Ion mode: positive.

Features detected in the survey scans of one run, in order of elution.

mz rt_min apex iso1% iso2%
165.988 14.99 3.1e1 - -
243.882 15.00 8.6e1 - -
543.192 15.00 7.1e1 - -
101.072 15.00 5.3e1 - -
186.982 15.00 4.5e1 - -
508.474 15.00 2.7e1 - -
582.229 15.00 2.7e1 - -
643.124 15.00 1.9e1 - -
600.538 15.00 1.5e1 - -
542.202 15.01 4.9e1 - -
239.242 15.01 2.2e1 - -
646.602 15.01 2.0e1 - -
454.395 15.02 4.1e1 - -
452.358 15.02 3.1e1 - -
228.197 15.02 2.1e1 - -
660.629 15.02 1.9e1 - -
113.516 15.02 1.6e1 - -
508.263 15.03 6.7e1 - -
144.983 15.03 3.8e1 - -
534.491 15.03 3.0e1 - -
636.633 15.03 2.5e1 - -
377.311 15.03 2.1e1 - -
538.519 15.03 2.1e1 - -
506.467 15.03 1.9e1 - -
376.318 15.04 5.8e1 - -
829.481 15.04 4.1e1 - -
554.549 15.04 2.8e1 - -
592.564 15.04 2.8e1 - -
620.597 15.04 2.7e1 - -
283.269 15.04 2.3e1 - -
790.534 15.04 1.9e1 - -
646.614 15.04 1.8e1 - -
449.265 15.04 7.4e1 - -
530.340 15.04 2.5e1 - -
509.260 15.04 2.3e1 - -
599.411 15.04 2.2e1 - -
482.445 15.04 2.1e1 - -
736.453 15.05 6.6e1 - -
245.879 15.05 4.5e1 - -
552.529 15.05 2.8e1 - -
615.387 15.05 2.5e1 - -
485.281 15.06 8.6e1 - -
156.994 15.06 1.7e1 - -
337.320 15.07 6.5e1 - -
580.203 15.07 3.4e1 - -
114.017 15.07 2.3e1 - -
291.616 15.07 2.3e1 - -
113.963 15.07 1.8e1 - -
124.964 15.07 1.7e1 - -
582.223 15.08 3.0e1 - -
562.516 15.08 2.7e1 - -
568.577 15.08 2.3e1 - -
632.600 15.08 2.0e1 - -
548.499 15.09 3.4e1 - -
975.551 15.09 2.9e1 - -
526.523 15.09 2.4e1 - -
282.277 15.09 6.0e1 - -
223.991 15.09 3.8e1 - -
969.545 15.09 3.5e1 - -
508.483 15.09 2.5e1 - -
115.964 15.10 6.1e1 - -
564.545 15.10 3.3e1 55 -
552.543 15.10 2.6e1 - -
113.518 15.10 1.5e1 - -
243.886 15.11 8.5e1 - -
621.255 15.11 6.7e1 - -
539.193 15.11 5.3e1 - -
580.196 15.11 3.2e1 - -
631.582 15.11 1.5e1 - -
533.419 15.12 7.3e1 - -
730.492 15.12 4.6e1 - -
165.991 15.12 4.2e1 - -
284.908 15.12 3.7e1 - -
594.581 15.12 3.1e1 - -
758.521 15.12 2.6e1 - -
508.272 15.13 7.0e1 - -
182.963 15.14 6.2e1 - -
142.989 15.14 4.4e1 - -
465.254 15.14 4.0e1 - -
648.634 15.14 3.2e1 - -
540.541 15.14 2.7e1 - -
117.960 15.14 2.7e1 - -
560.502 15.14 2.5e1 - -
976.552 15.14 1.6e1 - -
140.994 15.15 7.9e1 - -
145.953 15.15 4.7e1 - -
245.884 15.15 4.0e1 - -
101.010 15.15 3.7e1 - -
588.543 15.15 2.1e1 - -
676.649 15.15 2.0e1 - -
664.634 15.15 2.0e1 - -
182.193 15.15 1.8e1 - -
970.569 15.15 2.6e1 - -
579.560 15.15 1.5e1 - -
538.205 15.15 1.5e1 - -
592.569 15.16 3.9e1 - -
313.902 15.16 2.3e1 - -
494.453 15.16 2.3e1 - -
314.279 15.17 8.2e1 - -
562.531 15.17 2.8e1 - -
634.622 15.17 2.7e1 - -
630.591 15.17 2.4e1 - -
578.562 15.18 3.5e1 - -
244.890 15.18 1.7e1 - -
620.593 15.19 2.9e1 - -
636.624 15.19 2.5e1 - -
146.985 15.19 2.4e1 - -
525.520 15.19 1.8e1 - -
508.264 15.20 5.8e1 - -
619.598 15.20 2.1e1 - -
286.905 15.20 2.0e1 - -
186.979 15.20 6.4e1 - -
508.472 15.20 2.8e1 - -
624.638 15.20 2.4e1 - -
453.779 15.21 4.1e1 - -
505.261 15.21 3.4e1 - -
539.187 15.21 3.0e1 - -
632.602 15.21 3.0e1 - -
616.578 15.21 2.7e1 - -
100.959 15.21 2.7e1 - -
494.466 15.21 2.3e1 - -
538.527 15.22 3.8e1 - -
648.646 15.22 2.8e1 - -
506.466 15.22 2.5e1 - -
633.406 15.22 2.5e1 - -
112.086 15.22 2.0e1 - -
976.568 15.22 1.8e1 - -
656.612 15.22 1.6e1 - -
600.417 15.23 4.7e1 - -
617.407 15.23 4.6e1 - -
604.567 15.23 3.2e1 - -
579.536 15.23 2.3e1 - -
641.126 15.23 2.2e1 - -
927.197 15.23 1.5e1 - -
533.484 15.23 1.5e1 - -
142.991 15.24 4.4e1 - -
560.511 15.24 2.8e1 - -
465.245 15.24 2.7e1 - -
593.554 15.24 1.7e1 - -
539.518 15.24 1.6e1 - -
284.913 15.25 4.7e1 - -
592.562 15.25 3.9e1 - -
138.978 15.25 3.8e1 - -
380.338 15.25 2.5e1 - -
646.603 15.25 2.2e1 - -
575.522 15.25 1.9e1 - -
549.507 15.25 1.5e1 - -
243.882 15.26 8.6e1 - -
588.540 15.26 3.3e1 - -
829.500 15.26 4.7e1 - -
624.632 15.26 2.8e1 - -
117.963 15.26 2.3e1 - -
492.449 15.26 2.1e1 - -
186.981 15.27 6.0e1 - -
522.496 15.27 3.3e1 - -
662.652 15.27 2.5e1 - -
715.183 15.27 2.0e1 - -
241.889 15.27 1.6e1 - -
561.497 15.27 1.5e1 - -
829.484 15.28 5.0e1 - -
606.584 15.28 3.7e1 - -
591.540 15.28 2.8e1 - -
623.611 15.28 2.3e1 - -
621.596 15.28 1.7e1 - -
182.186 15.28 1.7e1 - -
182.961 15.29 5.6e1 - -
115.965 15.29 5.5e1 - -
505.248 15.29 4.4e1 - -
536.507 15.29 3.8e1 - -
302.971 15.29 2.8e1 - -
825.524 15.29 2.7e1 - -
496.480 15.29 2.5e1 - -
182.191 15.29 2.4e1 - -
581.569 15.29 2.3e1 - -
531.268 15.29 1.6e1 - -
540.539 15.30 3.2e1 - -
114.016 15.30 2.8e1 - -
539.200 15.30 2.6e1 - -
482.455 15.30 2.3e1 - -
100.011 15.31 6.8e1 - -
223.987 15.31 4.2e1 - -
534.498 15.31 3.6e1 - -
604.574 15.31 3.3e1 - -
548.510 15.31 3.3e1 - -
646.619 15.31 3.1e1 - -
523.501 15.31 2.3e1 - -
144.982 15.31 5.3e1 - -
578.560 15.31 4.4e1 - -
650.652 15.31 2.9e1 - -
563.534 15.31 2.6e1 - -
308.296 15.31 2.1e1 - -
622.613 15.32 3.0e1 - -
660.627 15.32 2.7e1 - -
465.268 15.32 2.3e1 - -
600.539 15.32 2.2e1 - -
586.537 15.32 2.0e1 - -
564.553 15.33 4.7e1 - -
101.507 15.33 4.2e1 - -
138.981 15.33 3.2e1 - -
688.652 15.33 2.2e1 - -
508.485 15.34 3.5e1 - -
636.631 15.34 3.3e1 - -
632.601 15.34 3.1e1 - -
506.458 15.34 2.2e1 - -
628.565 15.34 2.0e1 - -
555.558 15.34 1.9e1 - -
393.206 15.35 7.8e1 - -
582.198 15.35 5.1e1 - -
395.198 15.35 4.1e1 - -
284.909 15.35 4.0e1 - -
508.474 15.35 3.2e1 - -
508.262 15.35 3.1e1 - -
480.443 15.35 1.9e1 - -
547.499 15.35 1.7e1 - -
468.455 15.35 1.7e1 - -
529.244 15.35 1.5e1 - -
423.304 15.36 8.1e1 - -
641.252 15.36 5.4e1 - -
609.610 15.36 2.4e1 - -
714.647 15.36 1.5e1 - -
615.244 15.37 7.9e1 - -
594.593 15.37 6.0e1 - -
245.880 15.37 3.8e1 - -
337.273 15.37 2.9e1 - -
574.531 15.37 2.7e1 - -
651.167 15.37 1.9e1 - -
592.563 15.37 5.3e1 - -
142.990 15.37 3.9e1 - -
554.552 15.37 3.9e1 - -
616.419 15.37 2.2e1 - -
616.558 15.37 1.7e1 - -
270.277 15.38 3.9e1 - -
496.484 15.38 3.2e1 - -
618.419 15.38 2.4e1 - -
521.470 15.38 2.2e1 - -
256.909 15.38 1.7e1 - -
186.979 15.39 5.7e1 - -
600.406 15.39 4.6e1 - -
537.512 15.39 2.8e1 - -
606.596 15.39 2.8e1 - -
103.957 15.39 1.9e1 - -
408.359 15.39 1.6e1 - -
182.961 15.40 5.4e1 - -
552.532 15.40 4.7e1 - -
622.624 15.40 3.4e1 - -
664.669 15.40 2.1e1 - -
644.571 15.40 2.1e1 - -
504.436 15.40 1.9e1 - -
633.606 15.40 1.8e1 - -
568.570 15.41 4.2e1 - -
223.982 15.41 3.0e1 - -
623.601 15.41 2.5e1 - -
494.459 15.41 2.2e1 - -
544.466 15.41 1.6e1 - -
573.506 15.41 1.6e1 - -
182.962 15.42 5.3e1 - -
658.610 15.42 2.6e1 - -
575.529 15.42 2.3e1 - -
243.887 15.42 8.1e1 - -
648.623 15.42 3.1e1 - -
467.263 15.42 2.4e1 - -
617.564 15.42 2.2e1 - -
113.514 15.42 1.5e1 - -
636.643 15.43 3.8e1 - -
140.994 15.44 7.2e1 - -
632.593 15.44 3.7e1 - -
534.491 15.44 3.3e1 - -
593.580 15.44 2.7e1 - -
676.648 15.44 2.6e1 - -
452.391 15.44 1.9e1 - -
704.681 15.44 1.7e1 - -
536.514 15.45 4.9e1 - -
317.285 15.45 3.9e1 - -
567.573 15.45 2.4e1 - -
456.439 15.45 1.7e1 - -
634.609 15.46 5.3e1 - -
608.606 15.46 4.8e1 56 -
145.957 15.46 4.7e1 - -
602.559 15.46 4.0e1 - -
522.493 15.46 3.9e1 - -
551.525 15.46 3.6e1 - -
588.534 15.46 3.2e1 - -
686.644 15.46 2.3e1 - -
611.616 15.46 1.9e1 - -
597.599 15.46 1.7e1 - -
578.556 15.47 4.8e1 - -
531.260 15.47 3.9e1 - -
284.910 15.47 3.6e1 - -
581.571 15.47 3.2e1 - -
549.518 15.47 2.3e1 - -
646.611 15.48 4.2e1 - -
101.010 15.48 3.6e1 - -
648.638 15.48 3.3e1 - -
496.477 15.48 2.7e1 - -
775.446 15.48 2.1e1 - -
521.469 15.48 1.9e1 - -
100.957 15.48 1.9e1 - -
700.635 15.48 1.9e1 - -
562.526 15.48 4.9e1 - -
587.523 15.48 2.2e1 - -
286.905 15.48 1.6e1 - -
604.393 15.48 1.5e1 - -
662.647 15.49 2.6e1 - -
619.580 15.49 2.1e1 - -
565.187 15.49 1.7e1 - -
596.599 15.50 3.8e1 - -
621.602 15.50 2.5e1 - -
716.694 15.50 2.1e1 - -
688.659 15.50 2.1e1 - -
561.509 15.50 1.9e1 - -
670.613 15.50 1.8e1 - -
336.304 15.50 1.8e1 - -
314.273 15.50 1.6e1 - -
622.612 15.51 4.4e1 - -
582.596 15.51 3.5e1 - -
146.981 15.51 3.2e1 - -
574.510 15.51 3.2e1 - -
675.653 15.51 2.0e1 - -
401.284 15.51 1.6e1 - -
144.980 15.52 6.9e1 - -
552.531 15.52 5.2e1 - -
590.549 15.52 4.9e1 - -
638.639 15.52 2.3e1 - -
473.272 15.52 1.7e1 - -
637.623 15.53 2.4e1 - -
286.900 15.53 1.9e1 - -
576.539 15.53 4.2e1 - -
545.381 15.53 1.6e1 - -
730.706 15.53 1.5e1 - -
524.508 15.54 4.4e1 - -
554.549 15.54 4.1e1 - -
560.511 15.54 2.8e1 - -
453.777 15.54 2.8e1 - -
638.652 15.54 2.7e1 - -
605.574 15.54 2.5e1 - -
642.593 15.54 2.3e1 - -
553.537 15.54 2.1e1 - -
512.510 15.55 3.5e1 - -
619.589 15.55 3.3e1 - -
692.679 15.55 2.9e1 - -
101.008 15.55 2.7e1 - -
652.649 15.55 2.1e1 - -
562.515 15.56 4.5e1 - -
927.215 15.56 2.2e1 - -
686.634 15.56 2.1e1 - -
631.579 15.56 2.0e1 - -
592.573 15.57 4.3e1 - -
534.492 15.57 3.6e1 - -
223.984 15.57 3.2e1 - -
575.526 15.57 2.4e1 - -
663.648 15.57 2.1e1 - -
617.562 15.57 1.9e1 - -
587.507 15.57 1.7e1 - -
471.236 15.57 1.7e1 - -
338.339 15.58 4.9e1 - -
540.536 15.58 4.3e1 - -
570.577 15.58 2.6e1 - -
586.530 15.58 2.3e1 - -
706.699 15.58 1.7e1 - -
481.315 15.58 1.6e1 - -
606.585 15.58 5.1e1 - -
549.506 15.58 2.8e1 - -
676.656 15.58 2.8e1 - -
567.557 15.58 2.7e1 - -
532.473 15.58 2.3e1 - -
103.960 15.58 1.8e1 - -
622.604 15.59 4.5e1 - -
548.502 15.59 3.6e1 - -
595.583 15.59 3.0e1 - -
628.549 15.59 2.6e1 - -
112.088 15.59 1.8e1 - -
447.252 15.59 1.7e1 - -
928.226 15.59 1.5e1 - -
245.882 15.60 3.5e1 - -
337.274 15.61 5.5e1 - -
604.568 15.61 4.5e1 - -
526.515 15.61 3.8e1 - -
245.878 15.61 2.8e1 - -
539.536 15.61 2.6e1 - -
577.532 15.61 2.6e1 - -
621.608 15.61 2.5e1 - -
677.652 15.61 2.2e1 - -
623.626 15.61 2.1e1 - -
530.461 15.61 1.8e1 - -
580.563 15.62 5.7e1 - -
660.622 15.62 3.5e1 - -
567.551 15.62 2.9e1 - -
574.368 15.62 2.5e1 - -
101.964 15.62 1.6e1 - -
182.963 15.63 5.2e1 - -
474.307 15.63 3.0e1 - -
494.457 15.63 2.8e1 - -
553.545 15.63 2.6e1 - -
666.671 15.63 2.3e1 - -
661.642 15.63 1.8e1 - -
600.406 15.64 8.2e1 - -
617.410 15.64 7.9e1 - -
588.536 15.64 3.8e1 - -
650.655 15.64 3.7e1 - -
593.573 15.64 3.5e1 - -
